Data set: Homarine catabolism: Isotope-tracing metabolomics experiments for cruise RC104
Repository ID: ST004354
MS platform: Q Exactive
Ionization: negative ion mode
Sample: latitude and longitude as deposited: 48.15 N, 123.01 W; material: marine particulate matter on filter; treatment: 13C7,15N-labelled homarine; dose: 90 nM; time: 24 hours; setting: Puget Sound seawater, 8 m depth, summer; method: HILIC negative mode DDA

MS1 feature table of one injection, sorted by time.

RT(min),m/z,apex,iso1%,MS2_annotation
1.49,223.019,4.1e5,7,
1.49,263.165,2.3e5,21,
1.49,61.000,1.2e5,-,
1.51,107.035,3.0e5,-,
1.51,333.207,2.0e5,23,
1.51,91.029,1.6e5,-,
1.51,132.055,1.5e5,-,
1.51,305.175,1.4e5,20,
1.51,307.191,1.1e5,23,
1.51,145.051,1.1e5,-,
1.51,120.055,1.0e5,-,
1.54,171.138,2.4e5,11,
1.56,349.202,1.0e5,-,
1.58,157.122,7.0e5,8,
1.58,61.016,1.3e5,-,
1.60,61.987,1.3e6,-,
1.67,62.996,1.6e6,-,
1.67,319.139,2.2e5,15,
1.67,351.217,1.4e5,22,
1.69,143.107,4.5e5,8,
1.73,61.001,1.2e5,-,
1.85,129.091,2.1e5,6,
1.87,61.017,1.2e5,-,
1.87,61.000,1.2e5,-,
1.87,207.011,1.1e5,15,
1.89,214.081,1.4e5,-,
1.89,61.115,9.9e4,-,
2.08,214.080,1.4e5,-,
2.12,115.075,1.5e6,5,
2.12,149.060,3.7e5,9,
2.17,61.017,1.1e5,-,
2.26,183.102,9.8e4,11,
2.28,92.020,1.2e5,-,
2.30,92.024,1.0e5,-,
2.33,245.102,9.8e4,16,
2.35,61.987,9.2e5,-,
2.39,91.021,2.5e6,-,
2.39,101.059,1.4e6,4,
2.39,233.102,5.4e5,-,
2.39,265.129,3.1e5,-,
2.39,201.124,2.4e5,-,
2.39,208.110,1.6e5,38,
2.39,199.060,1.6e5,-,
2.39,93.000,1.3e5,-,
2.39,74.989,1.2e5,-,
2.39,207.102,1.2e5,-,
2.39,187.060,9.1e4,-,
2.41,209.045,2.2e5,-,
2.41,157.086,1.1e5,-,
2.44,109.009,1.4e5,-,
2.44,96.959,1.2e5,-,
2.46,61.987,5.0e6,-,
2.49,146.965,2.4e5,-,
2.51,107.035,3.8e5,-,
2.51,121.028,3.2e5,9,
2.51,109.039,2.5e5,-,
2.51,132.056,1.6e5,-,
2.51,214.081,1.3e5,-,
2.51,145.051,1.2e5,-,
2.53,61.017,9.3e4,-,
2.55,61.987,8.5e5,-,
2.57,121.028,2.7e5,10,
2.66,61.995,1.5e6,-,
2.66,61.115,9.8e4,-,
2.70,106.040,1.2e6,-,
2.72,61.987,8.3e5,-,
2.72,145.051,9.3e4,-,
2.75,162.959,1.6e5,-,
2.76,61.995,1.6e6,-,
2.79,61.017,1.4e5,-,
2.79,61.001,1.3e5,-,
2.81,214.080,1.3e5,-,
2.92,228.931,1.2e5,-,
2.95,61.995,2.7e6,-,
2.95,61.987,8.9e5,-,
2.97,107.035,2.3e5,-,
2.97,125.034,1.4e5,9,
2.97,92.024,1.1e5,-,
3.01,188.938,1.4e5,-,
3.11,61.000,1.3e5,-,
3.13,106.040,1.4e6,4,
3.13,107.035,2.7e5,-,
3.13,109.039,2.3e5,-,
3.13,91.029,1.7e5,-,
3.13,82.040,1.5e5,-,
3.13,132.055,1.4e5,-,
3.13,92.024,1.1e5,-,
3.13,145.051,1.1e5,-,
3.26,106.040,1.2e6,5,
3.26,107.035,2.2e5,-,
3.26,132.055,1.4e5,-,
3.29,61.017,1.4e5,-,
3.33,61.000,1.3e5,-,
3.37,61.017,1.2e5,-,
3.39,61.987,8.2e5,-,
3.50,87.044,1.5e5,-,
3.55,61.001,1.2e5,-,
3.59,214.081,1.5e5,-,
3.64,61.987,9.6e5,-,
3.68,214.081,1.3e5,-,
3.72,116.927,2.1e5,-,
3.72,61.017,1.1e5,-,
3.79,132.055,1.3e5,-,
3.86,110.974,6.9e5,-,
3.90,211.278,1.0e5,-,
3.92,62.996,2.5e6,-,
3.92,214.080,2.4e5,13,
3.92,141.000,1.4e5,-,
3.95,215.073,2.6e5,-,
3.95,61.000,2.4e5,-,
3.97,61.995,2.6e6,-,
3.97,148.112,9.1e4,-,
4.01,61.017,2.0e5,-,
4.04,106.040,1.1e6,-,
4.04,107.035,2.4e5,-,
4.04,91.029,1.6e5,-,
4.04,61.115,1.5e5,-,
4.04,132.056,1.0e5,-,
4.06,83.024,3.2e5,-,
4.08,61.995,2.5e6,-,
4.08,61.001,2.0e5,-,
4.10,212.874,9.4e4,-,
4.14,61.001,1.4e5,-,
4.16,61.995,2.0e6,-,
4.18,61.017,2.1e5,-,
4.21,61.000,1.8e5,-,
4.31,115.039,9.2e4,-,
4.42,82.040,1.2e5,-,
4.59,61.001,1.2e5,-,
4.65,132.056,9.2e4,-,
4.70,61.000,1.1e5,-,
4.76,61.001,1.2e5,-,
4.76,212.054,9.9e4,13,
4.78,61.995,1.5e6,-,
4.78,126.904,3.4e5,-,
4.83,61.995,1.6e6,-,
4.85,61.017,1.4e5,-,
4.87,61.000,1.2e5,-,
4.93,61.987,7.2e6,-,
4.96,146.965,7.2e5,-,
4.96,209.948,3.2e5,13,
4.96,214.081,1.3e5,21,
5.05,212.094,1.1e5,-,
5.07,93.000,1.5e5,-,
5.07,61.001,1.2e5,-,
5.12,134.046,6.2e5,8,C4H8NO4-
5.14,62.996,1.6e6,-,
5.14,71.013,1.2e5,-,
5.16,61.995,1.7e6,-,
5.16,214.081,1.3e5,-,
5.16,61.017,1.2e5,-,
5.18,93.000,1.7e5,-,
5.27,61.017,9.7e4,-,
5.29,61.987,5.4e6,-,
5.29,106.040,8.7e5,-,
5.29,107.035,1.6e5,-,
5.29,214.081,1.3e5,-,
5.29,212.094,9.7e4,-,
5.29,132.056,9.3e4,-,
5.56,61.017,1.1e5,-,
5.62,61.987,4.3e6,-,
5.62,96.976,1.0e5,-,
5.67,61.995,1.9e6,-,
5.69,62.996,1.7e6,-,
5.69,214.081,1.7e5,-,
5.69,61.001,1.5e5,-,
5.69,61.017,1.2e5,-,
5.71,61.995,1.8e6,-,
5.78,61.000,1.1e5,-,
5.89,61.017,9.4e4,-,
6.07,61.001,1.2e5,-,
6.09,214.081,1.4e5,-,
6.09,143.056,1.1e5,-,
6.11,136.039,1.4e5,8,
6.13,144.060,2.8e5,-,
6.15,61.017,1.3e5,-,
6.19,164.071,1.4e5,-,
6.19,61.017,1.0e5,-,
6.19,61.115,9.2e4,-,
6.31,89.023,3.9e5,-,
6.31,111.019,2.5e5,-,
6.40,61.115,9.5e4,-,
6.41,214.081,1.3e5,-,
6.48,61.001,1.0e5,-,
6.50,61.017,1.2e5,-,
6.55,61.987,1.0e6,-,
6.55,61.000,1.0e5,-,
6.63,106.040,1.2e6,4,
6.63,83.024,3.7e5,-,
6.63,109.039,2.4e5,-,
6.63,107.035,2.2e5,-,
6.63,91.029,1.5e5,-,
6.63,82.040,1.4e5,-,
6.63,132.055,1.1e5,-,
6.63,92.024,9.9e4,-,
6.68,61.017,1.1e5,-,
6.77,61.987,1.1e6,-,
6.81,214.081,1.3e5,-,
6.90,61.115,9.7e4,-,
6.92,61.987,1.3e6,-,
6.94,162.959,9.5e4,-,
6.96,61.017,1.1e5,-,
7.00,135.030,1.2e5,8,
7.05,214.080,1.3e5,-,
7.12,61.987,1.1e6,-,
7.20,106.040,8.0e5,-,
7.20,107.035,1.7e5,-,
7.20,91.029,1.0e5,-,
7.25,61.987,1.2e6,-,
7.36,283.130,2.0e5,-,
7.36,61.000,1.1e5,-,
7.38,130.086,2.2e5,8,
7.47,61.987,2.3e6,-,
7.47,146.965,2.0e5,-,
7.47,214.081,1.3e5,-,
7.47,61.001,1.1e5,-,
7.50,157.015,9.6e4,-,
7.61,61.987,1.6e6,-,
7.61,107.035,1.8e5,-,
7.63,134.048,1.5e5,-,
7.63,159.029,1.1e5,-,
7.63,61.000,1.1e5,-,
7.65,124.990,2.0e6,2,
7.65,128.034,1.0e6,6,
7.67,91.029,1.2e5,-,
7.67,133.051,1.1e5,-,
7.76,157.015,9.2e4,-,
7.83,61.115,9.4e4,-,
7.84,95.979,1.5e5,-,
7.84,61.001,1.2e5,-,
7.89,61.987,1.5e6,-,
7.89,116.070,1.8e5,-,
7.89,178.071,1.6e5,10,
7.91,61.000,1.2e5,-,
7.98,61.017,1.0e5,-,
8.02,96.976,9.8e4,-,
8.09,90.970,2.3e5,-,
8.09,95.979,1.6e5,-,
8.13,96.976,1.0e5,-,
8.17,146.965,1.9e5,-,
8.28,214.081,1.4e5,-,
8.31,163.895,1.2e5,-,
8.31,165.893,1.2e5,-,
8.37,61.017,1.4e5,-,
8.39,136.039,1.5e5,-,
8.41,61.000,1.8e5,-,
8.44,214.081,1.3e5,-,
8.49,301.683,2.6e5,-,
8.49,222.764,1.8e5,-,
8.51,80.915,1.2e7,-,
8.51,78.918,9.1e6,-,
8.51,140.918,2.5e6,1,
8.51,61.995,2.3e6,-,
8.53,61.987,4.2e6,-,
8.56,61.017,2.0e5,-,
8.56,296.686,1.8e5,-,
8.56,294.688,1.2e5,-,
8.58,62.996,2.1e6,-,
8.58,178.843,9.3e4,-,
8.62,106.040,1.1e6,5,
8.62,107.035,2.6e5,-,
8.62,132.056,1.5e5,-,
8.62,91.029,1.5e5,-,
8.62,61.115,1.4e5,-,
8.62,145.051,1.2e5,-,
8.63,61.987,1.6e6,-,
8.63,61.001,1.8e5,-,
8.66,61.995,2.1e6,-,
8.72,61.987,1.6e6,-,
8.75,214.080,1.4e5,-,
8.79,155.001,3.5e5,-,
8.81,90.970,3.3e5,-,
8.83,304.680,1.6e5,-,
8.85,61.017,2.1e5,-,
8.87,150.041,2.7e5,-,
8.87,302.682,1.0e5,-,
8.91,305.679,1.7e5,-,
8.91,61.017,1.1e5,-,
8.91,212.094,1.0e5,-,
8.96,61.987,1.6e6,-,
8.96,61.001,1.8e5,-,
8.98,180.826,2.7e5,-,
9.00,61.995,2.2e6,-,
9.00,184.822,2.6e5,-,
9.01,182.824,5.1e5,-,
9.01,303.681,3.1e5,-,
9.04,214.081,1.4e5,-,
9.04,224.762,1.4e5,-,
9.04,306.678,1.1e5,-,
9.08,90.970,4.3e5,-,
9.08,61.115,1.2e5,-,
9.10,62.996,1.9e6,-,
9.14,109.039,2.0e5,-,
9.14,107.035,2.0e5,-,
9.14,91.029,1.4e5,-,
9.14,214.081,1.2e5,-,
9.18,74.992,4.5e5,-,
9.20,61.017,1.8e5,-,
9.22,257.733,1.1e5,-,
9.24,61.000,1.4e5,-,
9.26,61.017,1.3e5,-,
9.28,132.055,1.4e5,-,
9.28,214.081,1.2e5,13,
9.28,145.051,1.0e5,-,
9.28,61.115,9.8e4,-,
9.30,61.987,1.3e6,-,
9.37,209.948,4.5e5,13,
9.37,61.001,1.5e5,-,
9.39,214.080,1.0e5,-,
9.41,83.024,2.7e5,-,
9.41,195.810,9.4e4,-,
9.43,182.929,8.4e5,12,
9.43,152.995,1.9e5,-,
9.43,197.807,1.4e5,-,
9.45,134.893,1.7e5,-,
9.51,61.995,1.7e6,-,
9.51,114.055,1.4e5,-,
9.51,61.017,1.2e5,-,
9.55,132.867,2.5e5,-,
9.55,61.017,1.6e5,-,
9.55,61.000,1.4e5,-,
9.59,61.987,1.4e6,-,
9.61,172.841,1.9e5,15,
9.61,176.836,1.5e5,13,
9.61,61.016,1.1e5,-,
9.63,61.995,1.8e6,-,
9.63,174.838,2.4e5,-,
9.63,138.874,1.1e5,-,
9.67,208.934,1.3e5,-,
9.69,94.924,4.0e5,-,
9.71,155.001,4.3e5,-,
9.73,61.115,9.6e4,-,
9.79,136.876,1.3e5,-,
9.81,138.874,9.9e4,-,
9.88,155.001,4.4e5,-,
9.96,246.057,9.1e4,-,
10.02,96.921,9.8e4,-,
10.04,155.001,3.6e5,-,
10.17,248.051,1.3e5,-,
10.19,106.040,1.2e6,-,
10.19,107.035,1.9e5,-,
10.19,145.051,1.0e5,-,
10.19,87.971,1.0e5,-,
10.21,70.945,6.3e5,-,
10.23,92.927,9.5e5,-,
10.23,96.921,1.1e5,-,
10.26,94.924,6.6e5,-,
10.32,127.050,1.6e5,-,
10.32,167.012,1.3e5,-,
10.34,74.939,1.3e5,-,
10.36,61.017,1.2e5,-,
10.41,72.942,5.2e5,-,
10.52,61.017,1.0e5,-,
10.53,70.945,4.9e5,-,
10.53,96.921,1.1e5,-,
10.56,291.066,1.3e5,-,
10.58,289.069,3.9e5,-,
10.58,98.973,9.3e4,-,
10.62,61.987,5.0e6,-,
10.64,154.017,2.7e5,-,
10.64,253.093,1.1e5,-,
10.66,146.866,2.6e5,-,
10.66,144.869,2.2e5,-,
10.70,61.000,1.2e5,-,
10.70,117.018,1.1e5,-,
10.75,96.968,1.3e7,-,
10.75,98.965,5.1e6,-,
10.75,134.882,2.5e5,-,
10.77,110.925,7.7e5,-,
10.77,88.003,1.3e5,-,
10.83,130.888,5.0e6,-,
10.83,129.892,5.5e5,-,
10.83,245.043,5.0e5,8,
10.83,61.017,1.3e5,-,
10.86,133.886,1.8e5,-,
10.86,135.029,1.4e5,-,
10.86,61.001,1.4e5,-,
10.87,167.078,2.6e5,-,
10.87,61.115,1.0e5,-,
10.90,128.891,4.5e6,-,
10.90,112.922,5.4e5,13,
10.90,111.926,9.4e4,-,
10.92,131.889,5.6e5,-,
10.94,132.885,2.1e6,-,
10.94,126.902,1.6e5,-,
10.94,128.899,1.1e5,-,
10.99,97.972,1.5e5,-,
10.99,61.000,1.2e5,-,
11.00,159.904,2.5e5,-,
11.00,108.936,1.4e5,-,
11.00,98.973,1.0e5,-,
11.05,155.910,1.7e6,12,
11.05,92.959,4.8e5,12,
11.05,61.001,1.2e5,-,
11.09,162.841,1.4e5,-,
11.09,134.865,1.1e5,-,
11.11,215.032,1.9e5,10,
11.11,164.838,1.4e5,-,
11.11,94.956,1.3e5,-,
11.16,182.929,6.0e5,13,
